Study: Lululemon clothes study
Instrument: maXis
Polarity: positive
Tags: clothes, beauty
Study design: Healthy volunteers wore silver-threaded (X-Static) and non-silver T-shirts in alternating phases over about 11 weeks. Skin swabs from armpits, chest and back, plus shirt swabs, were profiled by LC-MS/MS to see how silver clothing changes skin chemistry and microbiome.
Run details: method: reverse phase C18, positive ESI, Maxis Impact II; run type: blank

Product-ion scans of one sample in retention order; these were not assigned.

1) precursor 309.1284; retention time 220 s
<peaks>
1) 91.057/20
2) 95.084/22
3) 164.112/16
4) 189.090/24
5) 197.056/18
6) 219.093/25
7) 233.115/17
8) 234.205/17
9) 237.161/27
10) 253.121/17
11) 273.185/22
12) 291.126/19
13) 291.194/22
14) 293.169/17
15) 301.112/19
16) 303.134/24
17) 307.183/20
18) 309.131/100
</peaks>

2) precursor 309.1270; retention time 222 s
<peaks>
1) 94.073/22
2) 95.049/22
3) 115.044/19
4) 116.991/20
5) 133.058/20
6) 134.048/20
7) 143.050/21
8) 171.117/19
9) 173.095/16
10) 177.052/17
11) 182.053/19
12) 190.077/24
13) 203.110/17
14) 258.138/17
15) 275.193/17
16) 290.145/17
17) 290.210/25
18) 309.129/100
</peaks>

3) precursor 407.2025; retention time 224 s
<peaks>
1) 137.068/22
2) 139.116/24
3) 151.073/21
4) 183.114/20
5) 191.103/20
6) 198.025/32
7) 217.079/19
8) 223.127/26
9) 224.113/25
10) 250.060/24
11) 251.132/21
12) 327.221/20
13) 356.055/24
14) 357.119/21
15) 379.257/21
16) 389.193/20
17) 400.107/24
18) 407.204/100
</peaks>

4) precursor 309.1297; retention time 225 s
<peaks>
1) 131.088/17
2) 140.006/14
3) 153.094/17
4) 155.106/21
5) 163.111/16
6) 163.155/19
7) 169.091/17
8) 177.085/14
9) 182.056/15
10) 196.105/15
11) 203.095/16
12) 209.114/16
13) 219.141/16
14) 223.130/14
15) 247.084/15
16) 267.105/18
17) 275.203/17
18) 309.131/100
</peaks>

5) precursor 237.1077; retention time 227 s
<peaks>
1) 151.075/23
2) 152.048/14
3) 157.014/10
4) 159.090/20
5) 175.089/23
6) 192.095/16
7) 198.867/3
8) 215.016/13
9) 217.106/10
10) 219.061/14
11) 230.061/21
12) 237.107/100
</peaks>

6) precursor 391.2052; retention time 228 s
<peaks>
1) 101.058/20
2) 119.086/26
3) 167.062/20
4) 184.077/28
5) 196.074/17
6) 217.165/18
7) 221.157/25
8) 239.058/21
9) 247.112/26
10) 251.119/27
11) 255.055/23
12) 267.088/21
13) 305.226/19
14) 373.120/20
15) 379.134/23
16) 389.039/31
17) 389.201/43
18) 391.208/100
</peaks>

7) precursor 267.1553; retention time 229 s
<peaks>
1) 95.057/25
2) 99.052/22
3) 161.916/20
4) 169.048/23
5) 192.911/20
6) 195.116/19
7) 207.098/20
8) 231.135/22
9) 232.918/19
10) 241.045/32
11) 244.023/20
12) 247.294/20
13) 249.120/25
14) 249.144/30
15) 251.099/25
16) 251.170/19
17) 258.072/19
18) 267.157/100
</peaks>

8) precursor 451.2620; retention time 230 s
<peaks>
1) 106.036/17
2) 111.042/15
3) 167.096/16
4) 232.095/19
5) 239.126/15
6) 267.180/15
7) 273.130/18
8) 293.173/22
9) 299.099/15
10) 307.151/19
11) 308.183/17
12) 383.053/15
13) 393.224/15
14) 433.263/18
15) 435.240/15
16) 449.218/23
17) 449.255/67
18) 451.267/100
</peaks>

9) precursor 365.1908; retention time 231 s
<peaks>
1) 97.068/79
2) 159.102/82
3) 163.081/79
4) 165.091/100
5) 205.127/100
6) 207.103/67
7) 227.062/82
8) 229.125/76
9) 231.104/64
10) 243.054/97
11) 262.086/88
12) 265.103/88
13) 308.183/70
14) 309.107/97
15) 332.756/97
16) 347.197/73
17) 349.194/73
18) 363.120/79
</peaks>

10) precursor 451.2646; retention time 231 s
<peaks>
1) 97.103/24
2) 99.081/25
3) 185.059/27
4) 221.121/27
5) 225.110/31
6) 262.132/25
7) 279.103/31
8) 319.700/33
9) 321.872/25
10) 335.144/28
11) 335.184/29
12) 349.208/26
13) 355.176/25
14) 393.190/25
15) 436.487/25
16) 448.686/25
17) 449.249/46
18) 451.265/100
</peaks>

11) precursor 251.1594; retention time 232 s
<peaks>
1) 117.088/9
2) 141.075/6
3) 149.130/10
4) 157.081/12
5) 183.095/6
6) 204.762/2
7) 207.086/7
8) 209.944/7
9) 216.938/6
10) 227.972/7
11) 228.083/9
12) 233.109/9
13) 234.184/9
14) 234.928/8
15) 243.155/6
16) 245.072/6
17) 251.159/100
</peaks>

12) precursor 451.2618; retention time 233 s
<peaks>
1) 128.093/15
2) 223.094/20
3) 225.172/16
4) 227.169/19
5) 251.160/23
6) 252.165/16
7) 277.143/15
8) 307.152/18
9) 309.124/18
10) 309.148/15
11) 312.677/18
12) 348.092/18
13) 391.202/17
14) 393.226/16
15) 440.715/18
16) 449.248/37
17) 449.298/17
18) 451.264/100
</peaks>

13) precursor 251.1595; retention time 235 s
<peaks>
1) 81.069/6
2) 105.066/5
3) 151.114/6
4) 165.086/6
5) 168.931/5
6) 173.097/5
7) 205.159/3
8) 219.097/5
9) 225.050/5
10) 233.139/4
11) 233.146/3
12) 233.156/4
13) 235.133/4
14) 235.182/4
15) 240.986/5
16) 243.935/4
17) 249.000/4
18) 251.162/100
</peaks>

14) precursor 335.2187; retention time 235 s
<peaks>
1) 77.915/35
2) 99.039/29
3) 99.079/37
4) 121.065/29
5) 157.102/34
6) 177.084/29
7) 182.115/35
8) 204.107/29
9) 205.162/31
10) 251.151/29
11) 257.982/35
12) 267.046/31
13) 275.164/30
14) 277.184/31
15) 287.168/40
16) 316.957/27
17) 319.226/30
18) 335.217/100
</peaks>

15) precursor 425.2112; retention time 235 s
<peaks>
1) 138.097/18
2) 151.112/20
3) 182.086/17
4) 198.117/18
5) 202.078/18
6) 218.072/21
7) 220.106/23
8) 231.071/17
9) 241.073/21
10) 283.076/18
11) 283.153/21
12) 329.889/22
13) 351.216/28
14) 407.249/24
15) 409.252/23
16) 423.159/23
17) 423.233/27
18) 425.215/100
</peaks>

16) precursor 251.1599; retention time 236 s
<peaks>
1) 95.086/7
2) 98.067/8
3) 127.076/7
4) 141.038/10
5) 181.082/9
6) 183.100/6
7) 186.098/11
8) 191.880/8
9) 191.935/7
10) 194.949/8
11) 216.941/6
12) 230.082/12
13) 233.021/7
14) 233.122/8
15) 233.151/9
16) 234.147/9
17) 242.122/7
18) 251.161/100
</peaks>

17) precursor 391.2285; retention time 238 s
<peaks>
1) 107.081/72
2) 111.076/61
3) 125.093/59
4) 139.070/59
5) 148.082/59
6) 227.125/59
7) 234.066/72
8) 266.142/59
9) 275.122/63
10) 276.130/57
11) 299.054/57
12) 327.121/57
13) 331.193/63
14) 332.172/67
15) 346.204/59
16) 354.288/63
17) 371.088/67
18) 373.221/100
</peaks>

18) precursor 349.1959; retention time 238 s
<peaks>
1) 99.121/21
2) 119.086/21
3) 175.075/23
4) 189.129/19
5) 190.094/20
6) 191.147/19
7) 199.052/19
8) 215.969/24
9) 223.089/25
10) 225.083/19
11) 251.101/19
12) 294.146/23
13) 301.096/18
14) 333.145/20
15) 335.093/20
16) 337.156/22
17) 347.184/25
18) 349.201/100
</peaks>

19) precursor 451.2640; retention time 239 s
<peaks>
1) 178.053/11
2) 202.104/11
3) 207.098/11
4) 213.122/15
5) 235.145/11
6) 266.009/11
7) 306.023/11
8) 333.203/11
9) 353.145/11
10) 364.234/13
11) 393.228/11
12) 409.060/11
13) 433.271/14
14) 441.670/13
15) 445.041/15
16) 449.205/15
17) 449.252/52
18) 451.268/100
</peaks>

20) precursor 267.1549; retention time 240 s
<peaks>
1) 145.104/53
2) 151.068/66
3) 161.136/74
4) 163.109/82
5) 190.078/61
6) 191.109/53
7) 205.130/53
8) 207.135/61
9) 211.929/63
10) 225.083/66
11) 228.138/84
12) 243.041/100
13) 247.053/58
14) 248.099/97
15) 249.189/53
16) 254.082/66
17) 257.110/87
18) 259.091/55
</peaks>

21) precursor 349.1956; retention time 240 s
<peaks>
1) 107.087/23
2) 133.063/16
3) 175.074/17
4) 183.098/16
5) 189.085/18
6) 205.079/19
7) 267.121/21
8) 279.087/17
9) 280.149/17
10) 284.066/17
11) 305.087/17
12) 313.073/18
13) 329.072/22
14) 330.081/17
15) 330.153/24
16) 334.171/19
17) 341.172/17
18) 349.196/100
</peaks>

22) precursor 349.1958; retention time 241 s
<peaks>
1) 95.084/81
2) 107.051/97
3) 113.077/100
4) 127.112/81
5) 151.114/64
6) 161.058/81
7) 191.111/67
8) 209.120/75
9) 215.139/83
10) 249.116/81
11) 251.123/83
12) 264.105/81
13) 268.121/72
14) 269.097/89
15) 287.077/69
16) 301.155/75
17) 331.185/64
18) 347.177/64
</peaks>

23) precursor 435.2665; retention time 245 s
<peaks>
1) 133.107/13
2) 153.091/12
3) 170.014/13
4) 195.102/16
5) 213.113/14
6) 234.132/19
7) 244.134/12
8) 251.126/16
9) 261.110/14
10) 281.126/14
11) 314.162/13
12) 320.252/13
13) 335.180/20
14) 407.163/14
15) 423.196/16
16) 433.223/20
17) 433.255/14
18) 435.273/100
</peaks>

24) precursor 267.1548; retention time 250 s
<peaks>
1) 133.972/23
2) 136.120/19
3) 147.063/19
4) 151.163/33
5) 164.085/34
6) 183.020/15
7) 209.149/21
8) 216.092/33
9) 231.116/15
10) 235.093/23
11) 248.140/26
12) 248.206/19
13) 249.149/22
14) 251.199/23
15) 260.140/21
16) 260.931/21
17) 263.097/26
18) 267.158/100
</peaks>

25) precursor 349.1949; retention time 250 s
<peaks>
1) 83.048/16
2) 83.090/14
3) 123.123/14
4) 173.093/13
5) 186.036/14
6) 190.133/15
7) 195.071/12
8) 195.144/13
9) 212.106/14
10) 237.081/15
11) 271.051/14
12) 273.199/11
13) 296.171/18
14) 312.154/13
15) 315.205/12
16) 328.148/11
17) 333.211/15
18) 349.199/100
</peaks>

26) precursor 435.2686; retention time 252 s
<peaks>
1) 140.041/11
2) 150.994/19
3) 181.048/16
4) 193.096/11
5) 200.073/13
6) 226.085/12
7) 235.011/11
8) 245.072/11
9) 247.040/10
10) 263.115/10
11) 267.033/10
12) 283.012/11
13) 294.138/11
14) 337.031/12
15) 375.227/10
16) 418.274/11
17) 433.263/14
18) 435.271/100
</peaks>

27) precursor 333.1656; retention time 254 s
<peaks>
1) 95.084/19
2) 137.062/21
3) 141.045/22
4) 149.061/39
5) 167.070/30
6) 171.130/19
7) 208.105/19
8) 211.199/18
9) 221.075/19
10) 230.115/18
11) 251.167/44
12) 260.091/18
13) 270.101/18
14) 289.861/20
15) 291.114/19
16) 303.124/21
17) 331.158/34
18) 333.167/100
</peaks>

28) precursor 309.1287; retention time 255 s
<peaks>
1) 99.044/94
2) 107.087/81
3) 115.046/83
4) 123.123/72
5) 153.089/83
6) 165.083/97
7) 169.084/64
8) 177.056/61
9) 192.051/83
10) 219.082/78
11) 227.131/89
12) 233.113/64
13) 237.100/69
14) 247.203/64
15) 249.060/67
16) 270.137/100
17) 271.146/89
18) 293.204/92
</peaks>

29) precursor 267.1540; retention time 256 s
<peaks>
1) 107.083/11
2) 123.079/8
3) 163.078/12
4) 165.071/10
5) 165.114/10
6) 167.106/8
7) 169.094/9
8) 202.096/11
9) 205.113/8
10) 220.058/9
11) 221.148/9
12) 231.142/10
13) 239.114/11
14) 249.145/17
15) 251.173/9
16) 255.055/14
17) 260.088/11
18) 267.157/100
</peaks>

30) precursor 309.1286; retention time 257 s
<peaks>
1) 109.070/71
2) 117.096/71
3) 133.102/57
4) 137.058/48
5) 145.097/52
6) 152.120/69
7) 153.087/60
8) 165.109/69
9) 167.075/86
10) 175.076/52
11) 178.998/81
12) 189.091/48
13) 193.082/55
14) 200.090/100
15) 217.030/90
16) 233.146/57
17) 291.199/69
18) 307.069/50
</peaks>

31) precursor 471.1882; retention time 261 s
<peaks>
1) 138.104/14
2) 167.103/15
3) 171.107/16
4) 215.086/15
5) 227.057/27
6) 228.056/15
7) 245.070/22
8) 263.083/27
9) 283.085/26
10) 301.092/44
11) 302.105/15
12) 319.107/33
13) 358.102/15
14) 373.181/17
15) 424.155/21
16) 455.231/15
17) 469.250/28
18) 471.193/100
</peaks>

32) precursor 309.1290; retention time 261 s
<peaks>
1) 97.101/16
2) 123.076/24
3) 191.108/15
4) 191.139/14
5) 195.096/23
6) 203.150/15
7) 211.097/22
8) 217.114/15
9) 222.185/12
10) 233.158/13
11) 237.149/14
12) 246.080/14
13) 247.037/15
14) 247.165/15
15) 261.088/21
16) 263.083/17
17) 307.163/22
18) 309.133/100
</peaks>

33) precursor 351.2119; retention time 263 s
<peaks>
1) 123.081/13
2) 141.095/16
3) 161.131/14
4) 170.077/19
5) 175.023/13
6) 193.132/13
7) 212.137/13
8) 239.061/19
9) 251.123/13
10) 285.097/16
11) 299.188/16
12) 306.141/16
13) 311.053/18
14) 348.103/21
15) 349.181/14
16) 349.195/17
17) 349.230/17
18) 351.211/100
</peaks>

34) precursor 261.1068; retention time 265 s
<peaks>
1) 87.044/12
2) 105.070/7
3) 113.060/17
4) 123.078/17
5) 192.131/8
6) 215.056/18
7) 219.014/12
8) 222.108/13
9) 225.148/11
10) 235.084/14
11) 235.108/8
12) 243.018/12
13) 245.159/17
14) 247.068/21
15) 247.131/16
16) 261.106/100
</peaks>

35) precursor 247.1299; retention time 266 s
<peaks>
1) 177.063/28
2) 187.061/18
3) 189.088/14
4) 213.040/15
5) 229.041/12
6) 229.140/11
7) 235.111/22
8) 238.123/21
9) 241.036/16
10) 247.131/100
</peaks>

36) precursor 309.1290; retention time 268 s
<peaks>
1) 99.044/18
2) 125.100/21
3) 137.100/19
4) 165.133/19
5) 166.956/38
6) 167.034/18
7) 167.145/16
8) 170.964/22
9) 181.120/18
10) 195.138/18
11) 212.045/26
12) 249.103/24
13) 259.145/19
14) 263.197/19
15) 291.101/21
16) 301.681/22
17) 307.157/22
18) 309.133/100
</peaks>

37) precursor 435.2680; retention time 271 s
<peaks>
1) 147.121/13
2) 175.071/10
3) 193.118/12
4) 213.101/12
5) 235.096/17
6) 244.165/12
7) 265.103/16
8) 277.087/10
9) 291.902/12
10) 292.164/11
11) 295.085/11
12) 392.136/11
13) 398.869/10
14) 401.258/14
15) 413.166/13
16) 419.248/10
17) 433.265/17
18) 435.270/100
</peaks>

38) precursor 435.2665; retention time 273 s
<peaks>
1) 97.068/14
2) 171.103/15
3) 217.120/10
4) 226.124/14
5) 230.127/11
6) 249.132/11
7) 265.095/14
8) 277.018/12
9) 279.076/14
10) 310.102/12
11) 314.212/11
12) 337.134/14
13) 393.672/11
14) 395.008/10
15) 395.056/13
16) 417.252/18
17) 433.255/41
18) 435.270/100
</peaks>

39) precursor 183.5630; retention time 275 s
<peaks>
1) 100.991/22
2) 109.066/21
3) 124.989/50
4) 142.998/20
5) 143.993/17
6) 145.014/18
7) 159.964/17
8) 161.012/14
9) 162.015/12
10) 163.005/15
11) 163.048/20
12) 165.089/18
13) 172.058/100
14) 179.002/22
15) 179.024/61
16) 181.039/37
17) 181.069/34
18) 182.062/16
</peaks>

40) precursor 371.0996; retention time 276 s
<peaks>
1) 109.097/32
2) 113.059/51
3) 124.988/36
4) 139.110/32
5) 143.010/32
6) 161.017/39
7) 179.018/41
8) 181.066/38
9) 205.039/36
10) 231.053/36
11) 231.156/33
12) 249.067/35
13) 258.087/37
14) 275.077/100
15) 276.082/36
16) 309.124/36
17) 309.209/36
18) 332.154/37
</peaks>

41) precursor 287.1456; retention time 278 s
<peaks>
1) 113.059/100
2) 114.063/54
3) 115.059/19
4) 123.081/23
5) 165.127/14
6) 181.074/13
7) 188.130/14
8) 209.071/25
9) 220.934/23
10) 235.087/13
11) 239.086/23
12) 240.217/17
13) 245.066/17
14) 251.082/17
15) 257.075/18
16) 265.048/18
17) 269.917/13
18) 274.102/15
</peaks>

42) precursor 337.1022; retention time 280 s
<peaks>
1) 121.100/16
2) 137.134/21
3) 147.116/22
4) 159.987/16
5) 165.098/18
6) 167.131/18
7) 181.108/30
8) 205.096/20
9) 231.050/20
10) 233.066/17
11) 305.166/22
12) 315.146/23
13) 315.157/19
14) 317.172/18
15) 327.120/24
16) 335.184/37
17) 335.221/17
18) 337.107/100
</peaks>

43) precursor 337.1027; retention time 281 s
<peaks>
1) 82.078/14
2) 125.095/24
3) 133.102/25
4) 152.085/15
5) 184.071/21
6) 193.148/23
7) 199.131/15
8) 209.154/15
9) 231.028/19
10) 295.191/22
11) 316.138/21
12) 317.212/18
13) 319.219/14
14) 327.145/25
15) 329.668/31
16) 335.181/51
17) 335.217/65
18) 337.107/100
</peaks>

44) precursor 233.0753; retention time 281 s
<peaks>
1) 138.003/14
2) 139.110/50
3) 183.908/75
4) 191.026/57
5) 194.051/64
6) 204.945/30
7) 213.148/41
8) 213.919/34
9) 233.079/100
</peaks>

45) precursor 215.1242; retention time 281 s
<peaks>
1) 85.067/48
2) 105.052/54
3) 142.078/36
4) 161.067/100
5) 169.086/44
6) 173.113/60
7) 174.968/44
8) 179.101/56
9) 181.047/40
10) 181.159/32
11) 192.905/54
12) 194.104/62
13) 199.145/52
14) 199.164/44
15) 206.075/74
</peaks>

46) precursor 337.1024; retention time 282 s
<peaks>
1) 156.112/17
2) 165.091/16
3) 207.114/20
4) 227.065/15
5) 233.097/15
6) 257.090/19
7) 268.117/17
8) 275.071/17
9) 292.184/17
10) 302.895/19
11) 306.154/22
12) 315.161/24
13) 327.159/16
14) 335.132/33
15) 335.181/30
16) 335.217/40
17) 335.269/24
18) 337.103/100
</peaks>

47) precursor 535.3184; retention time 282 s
<peaks>
1) 104.109/49
2) 109.061/38
3) 124.088/51
4) 184.075/62
5) 251.128/39
6) 261.110/38
7) 263.128/39
8) 298.106/36
9) 299.091/44
10) 333.217/43
11) 335.132/47
12) 367.199/43
13) 379.183/40
14) 430.176/43
15) 438.210/38
16) 508.680/44
17) 519.321/58
18) 533.302/100
</peaks>

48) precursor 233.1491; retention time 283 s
<peaks>
1) 99.043/14
2) 101.059/14
3) 121.063/19
4) 192.775/9
5) 192.952/18
6) 208.084/17
7) 215.024/16
8) 215.103/9
9) 216.059/12
10) 219.164/14
11) 233.152/100
</peaks>

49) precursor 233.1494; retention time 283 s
<peaks>
1) 100.087/12
2) 119.075/5
3) 147.043/4
4) 175.105/9
5) 203.848/4
6) 204.107/9
7) 212.073/10
8) 216.094/6
9) 225.118/13
10) 233.150/100
</peaks>

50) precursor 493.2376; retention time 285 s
<peaks>
1) 125.097/12
2) 137.090/12
3) 140.065/14
4) 163.124/12
5) 205.130/13
6) 217.197/12
7) 233.113/13
8) 245.131/12
9) 255.057/12
10) 298.874/13
11) 301.092/12
12) 325.663/14
13) 338.121/13
14) 374.687/13
15) 392.211/12
16) 467.151/16
17) 491.287/12
18) 493.243/100
</peaks>

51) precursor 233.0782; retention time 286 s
<peaks>
1) 134.009/20
2) 146.017/22
3) 148.972/4
4) 156.090/22
5) 165.993/17
6) 175.045/15
7) 188.095/16
8) 209.091/20
9) 209.950/11
10) 214.100/16
11) 217.126/11
12) 233.079/100
</peaks>

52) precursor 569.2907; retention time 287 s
<peaks>
1) 143.115/14
2) 189.108/16
3) 220.103/16
4) 275.116/13
5) 301.082/15
6) 307.180/22
7) 345.104/13
8) 351.172/14
9) 425.198/16
10) 429.120/14
11) 461.294/16
12) 495.211/17
13) 537.667/15
14) 549.264/18
15) 566.385/15
16) 567.312/35
17) 567.358/21
18) 569.292/100
</peaks>

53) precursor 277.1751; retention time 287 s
<peaks>
1) 104.107/17
2) 125.055/14
3) 176.060/25
4) 193.088/21
5) 199.063/15
6) 251.902/20
7) 261.117/14
8) 262.106/24
9) 268.134/19
10) 269.133/13
11) 277.176/100
</peaks>

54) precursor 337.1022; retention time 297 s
<peaks>
1) 140.960/9
2) 153.089/9
3) 167.034/8
4) 193.052/9
5) 209.048/8
6) 223.130/9
7) 227.056/8
8) 253.067/8
9) 257.103/10
10) 263.081/9
11) 268.134/10
12) 275.068/10
13) 281.106/10
14) 312.664/14
15) 319.194/8
16) 331.939/15
17) 335.215/17
18) 337.105/100
</peaks>

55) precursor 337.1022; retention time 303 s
<peaks>
1) 97.103/12
2) 136.073/13
3) 149.106/12
4) 163.109/12
5) 169.050/16
6) 171.102/15
7) 201.041/13
8) 234.876/22
9) 251.138/13
10) 263.078/18
11) 269.917/19
12) 284.851/14
13) 284.882/15
14) 319.102/14
15) 328.169/14
16) 335.183/17
17) 335.213/38
18) 337.105/100
</peaks>

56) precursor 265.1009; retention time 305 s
<peaks>
1) 134.069/23
2) 163.114/21
3) 195.041/8
4) 199.058/11
5) 217.975/5
6) 242.005/21
7) 246.124/18
8) 248.941/11
9) 249.220/22
10) 261.037/16
11) 261.101/16
12) 265.104/100
</peaks>

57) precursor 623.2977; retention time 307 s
<peaks>
1) 228.114/20
2) 229.068/14
3) 235.023/15
4) 276.160/15
5) 282.159/14
6) 306.211/13
7) 307.156/21
8) 342.161/13
9) 367.139/13
10) 371.168/13
11) 437.198/18
12) 459.704/20
13) 486.062/15
14) 505.273/15
15) 606.346/13
16) 620.369/15
17) 621.411/17
18) 623.302/100
</peaks>

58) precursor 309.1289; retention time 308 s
<peaks>
1) 97.078/14
2) 113.102/11
3) 125.096/17
4) 189.112/13
5) 199.119/12
6) 203.062/11
7) 227.058/40
8) 263.077/12
9) 263.100/12
10) 281.091/11
11) 291.195/17
12) 292.134/14
13) 297.169/12
14) 298.674/12
15) 300.160/12
16) 307.149/11
17) 307.184/11
18) 309.132/100
</peaks>

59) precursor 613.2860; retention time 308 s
<peaks>
1) 175.073/24
2) 200.062/26
3) 215.045/22
4) 217.070/23
5) 227.052/22
6) 227.135/28
7) 228.137/26
8) 245.134/22
9) 263.083/29
10) 387.174/22
11) 401.250/22
12) 425.187/49
13) 426.182/32
14) 443.298/23
15) 453.126/30
16) 453.173/32
17) 454.242/24
18) 613.291/100
</peaks>

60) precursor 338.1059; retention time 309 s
<peaks>
1) 181.063/100
2) 206.931/51
3) 228.092/62
4) 235.047/47
5) 246.155/68
6) 251.132/53
7) 258.952/40
8) 263.083/51
9) 275.200/60
10) 281.112/38
11) 292.130/45
12) 294.367/40
13) 299.749/45
14) 327.113/49
15) 327.989/72
16) 330.174/40
17) 338.102/91
</peaks>
